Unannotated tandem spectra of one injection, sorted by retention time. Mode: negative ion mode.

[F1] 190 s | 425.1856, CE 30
59.014 [13.6], 150.989 [100.0], 365.164 [42.2]

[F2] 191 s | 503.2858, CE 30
59.014 [100.0], 75.927 [59.8], 87.009 [78.0], 359.670 [61.9]
360.218 [62.3]

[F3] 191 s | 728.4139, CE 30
105.577 [79.1], 129.342 [86.7], 205.551 [100.0], 255.697 [97.0]
268.381 [95.8], 281.246 [97.3]

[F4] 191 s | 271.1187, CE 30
59.014 [71.2], 87.009 [37.3], 153.960 [32.1], 183.102 [36.0]
227.131 [32.1], 271.120 [100.0]

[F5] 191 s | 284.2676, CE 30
51.931 [8.9], 59.014 [20.5], 78.960 [12.1], 284.269 [100.0]

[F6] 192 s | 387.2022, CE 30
59.014 [100.0], 157.111 [27.8], 161.848 [29.9], 334.353 [38.3]
387.208 [64.2]

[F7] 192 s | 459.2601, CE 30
59.014 [100.0], 109.095 [29.4], 113.061 [32.9], 143.072 [34.6]
222.242 [40.6]

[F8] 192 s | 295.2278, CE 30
94.929 [24.6], 111.962 [25.9], 148.885 [27.7], 295.228 [100.0]

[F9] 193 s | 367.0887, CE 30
52.059 [17.6], 150.989 [29.4], 197.106 [18.5], 323.259 [19.8]
367.088 [100.0]

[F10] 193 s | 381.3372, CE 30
91.022 [11.5], 113.947 [6.3], 126.132 [6.4], 159.084 [30.9]
243.293 [6.7], 299.202 [18.2], 381.340 [100.0]

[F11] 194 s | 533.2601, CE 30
59.014 [100.0], 155.916 [77.1], 198.109 [81.4], 320.258 [87.7]

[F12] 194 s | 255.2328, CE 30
94.887 [0.9], 255.232 [100.0]

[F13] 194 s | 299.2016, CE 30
59.014 [1.4], 71.014 [0.9], 87.008 [1.6], 107.099 [1.0]
159.172 [0.9], 217.003 [1.5], 280.880 [0.9], 299.202 [100.0]

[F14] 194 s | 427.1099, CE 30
59.014 [100.0], 147.068 [15.8], 367.090 [56.2]

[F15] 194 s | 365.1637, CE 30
69.044 [12.8], 131.953 [12.8], 150.989 [100.0], 214.926 [12.0]

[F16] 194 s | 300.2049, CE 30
59.014 [7.1], 300.205 [100.0]

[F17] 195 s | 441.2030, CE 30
53.980 [82.0], 59.014 [100.0], 152.835 [80.1], 355.785 [74.7]

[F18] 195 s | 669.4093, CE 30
85.036 [5.7], 141.017 [100.0], 244.162 [5.6], 484.432 [5.5]

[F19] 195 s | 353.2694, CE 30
83.987 [100.0], 87.009 [93.5]

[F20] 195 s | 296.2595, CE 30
126.971 [82.4], 179.228 [69.1], 215.092 [100.0]

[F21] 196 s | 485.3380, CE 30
59.014 [10.5], 87.009 [4.5], 172.874 [4.0], 200.001 [3.9]
214.049 [4.8], 251.041 [4.7], 274.130 [4.1], 288.293 [100.0]
288.330 [5.7], 289.298 [7.8]

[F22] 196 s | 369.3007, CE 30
56.983 [14.6], 59.014 [35.1], 99.085 [15.5], 172.001 [15.5]
181.931 [14.0], 369.306 [100.0]

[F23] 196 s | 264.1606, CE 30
72.666 [29.5], 78.432 [26.0], 128.577 [25.8], 264.161 [100.0]

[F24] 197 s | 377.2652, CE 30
57.035 [47.0], 59.014 [60.4], 61.988 [100.0], 359.157 [39.3]

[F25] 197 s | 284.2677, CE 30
59.014 [12.1], 74.579 [9.3], 80.131 [9.0], 87.009 [9.8]
284.267 [100.0]

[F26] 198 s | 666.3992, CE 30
103.040 [100.0], 199.984 [12.6], 281.252 [32.6], 506.322 [12.7]
592.359 [28.3], 657.470 [12.2]

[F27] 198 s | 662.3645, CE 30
104.274 [9.4], 141.017 [100.0], 325.725 [10.7]

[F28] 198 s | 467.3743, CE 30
59.014 [20.8], 139.280 [15.1], 200.133 [14.5], 467.378 [100.0]

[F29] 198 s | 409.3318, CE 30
51.503 [98.0], 97.403 [100.0]

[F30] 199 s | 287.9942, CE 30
54.036 [4.6], 59.014 [100.0], 203.974 [10.8], 227.974 [12.0]

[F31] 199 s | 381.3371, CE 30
91.022 [18.2], 159.084 [61.4], 224.834 [6.9], 299.203 [43.7]
381.340 [100.0]

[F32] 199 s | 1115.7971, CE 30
148.977 [2.8], 213.896 [3.4], 224.070 [8.0], 288.293 [60.1]
288.330 [4.8], 289.297 [4.5], 513.369 [100.0], 514.375 [10.6]
537.985 [3.0]

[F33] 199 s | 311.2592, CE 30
62.191 [15.6], 80.624 [15.3], 83.156 [17.1], 111.167 [17.8]
133.452 [17.6], 215.014 [15.7], 311.262 [100.0]

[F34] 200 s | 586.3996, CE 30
224.070 [12.4], 242.080 [3.6], 287.286 [30.5], 288.293 [100.0]
512.363 [14.1], 513.370 [53.7]

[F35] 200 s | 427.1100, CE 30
59.014 [100.0], 241.777 [12.7], 367.088 [81.9]

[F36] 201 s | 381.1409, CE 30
91.022 [17.5], 159.085 [46.0], 204.115 [7.6], 299.201 [100.0]
301.842 [7.3], 374.392 [8.2]

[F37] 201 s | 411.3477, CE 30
50.905 [19.6], 59.014 [100.0]

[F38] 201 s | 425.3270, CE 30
72.150 [13.2], 425.325 [100.0]

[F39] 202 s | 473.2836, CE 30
59.014 [16.0], 66.931 [3.6], 84.918 [3.7], 143.072 [4.6]
160.810 [3.1], 335.690 [3.5], 473.283 [100.0]

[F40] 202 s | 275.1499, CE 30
57.035 [43.0], 59.014 [100.0], 87.009 [40.4], 99.045 [39.9]
231.215 [40.9], 275.152 [97.7]

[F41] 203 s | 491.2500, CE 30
59.014 [100.0], 70.030 [33.3], 359.154 [35.5]

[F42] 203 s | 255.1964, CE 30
115.991 [6.5], 255.196 [100.0]

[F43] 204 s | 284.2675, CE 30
59.014 [13.2], 264.292 [8.0], 284.267 [100.0]

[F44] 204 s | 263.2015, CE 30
59.014 [25.7], 65.072 [16.7], 146.916 [17.2], 263.201 [100.0]

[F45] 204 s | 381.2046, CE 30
91.022 [20.5], 128.967 [16.6], 159.084 [100.0], 211.908 [16.7]
299.202 [62.4]

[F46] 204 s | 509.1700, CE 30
182.820 [10.0], 184.055 [8.0], 211.990 [8.9], 262.124 [8.7]
293.070 [11.6], 350.773 [9.2], 425.076 [32.7], 493.141 [100.0]
509.173 [12.4]

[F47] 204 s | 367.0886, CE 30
128.043 [13.1], 367.089 [100.0]

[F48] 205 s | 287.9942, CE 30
59.014 [100.0], 203.974 [9.9], 227.974 [12.1]

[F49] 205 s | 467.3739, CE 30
51.001 [8.8], 51.931 [9.8], 59.014 [14.2], 61.988 [10.2]
87.009 [11.4], 270.254 [16.8], 340.415 [11.2], 430.940 [11.7]
467.378 [100.0]

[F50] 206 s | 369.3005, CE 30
59.014 [21.6], 148.009 [9.3], 217.147 [9.2], 351.292 [11.6]
363.198 [8.6], 369.304 [100.0]

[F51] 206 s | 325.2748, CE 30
59.014 [13.6], 281.214 [15.7], 281.252 [14.6], 325.280 [100.0]

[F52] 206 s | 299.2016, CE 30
59.014 [38.4], 87.009 [36.8], 113.061 [22.4], 164.031 [14.8]
217.004 [30.7], 280.020 [18.2], 284.970 [15.4], 294.797 [16.3]
299.198 [100.0]

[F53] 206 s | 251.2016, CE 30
120.846 [3.4], 251.202 [100.0]

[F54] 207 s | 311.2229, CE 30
223.207 [42.3], 311.222 [100.0]

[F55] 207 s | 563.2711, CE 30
61.988 [46.4], 103.040 [100.0], 281.247 [26.0], 315.066 [21.6]
319.047 [24.3], 321.750 [22.4]

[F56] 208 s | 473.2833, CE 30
59.014 [17.7], 87.009 [4.8], 120.002 [3.1], 168.060 [3.0]
473.282 [100.0]

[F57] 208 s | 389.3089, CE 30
59.014 [100.0], 68.051 [5.4], 87.009 [7.4], 329.163 [6.1]

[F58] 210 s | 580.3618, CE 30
61.988 [9.3], 101.025 [15.5], 128.125 [8.6], 131.036 [13.5]
190.154 [7.7], 281.248 [100.0], 281.280 [8.6], 335.743 [7.7]
374.400 [8.4], 506.319 [40.6]

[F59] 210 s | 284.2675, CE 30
59.014 [15.4], 110.896 [9.9], 214.169 [8.1], 284.268 [100.0]

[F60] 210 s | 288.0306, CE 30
59.014 [100.0], 83.894 [3.8], 96.021 [3.4], 113.061 [3.9]
122.124 [4.1], 124.109 [4.0], 138.997 [3.8], 139.096 [3.3]
201.909 [4.0], 203.972 [8.9], 227.974 [12.4]

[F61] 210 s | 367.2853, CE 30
58.020 [32.9], 367.281 [100.0]

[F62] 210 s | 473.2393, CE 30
59.014 [100.0], 87.009 [24.4], 99.045 [19.9], 219.023 [20.5]

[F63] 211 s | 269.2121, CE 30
151.039 [6.2], 269.213 [100.0]

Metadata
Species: Caenorhabditis elegans
Mass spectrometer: Thermo Orbitrap ID-X Tribrid
Study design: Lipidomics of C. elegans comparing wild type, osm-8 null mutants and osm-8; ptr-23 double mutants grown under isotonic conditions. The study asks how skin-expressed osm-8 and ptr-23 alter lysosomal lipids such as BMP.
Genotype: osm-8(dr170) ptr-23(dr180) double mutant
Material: whole worms (day 1 adults)
Medium: NGM plates with OP50, 51 mM NaCl
Method: negative mode lipidomics, C18
Time: day 1 adult
Title: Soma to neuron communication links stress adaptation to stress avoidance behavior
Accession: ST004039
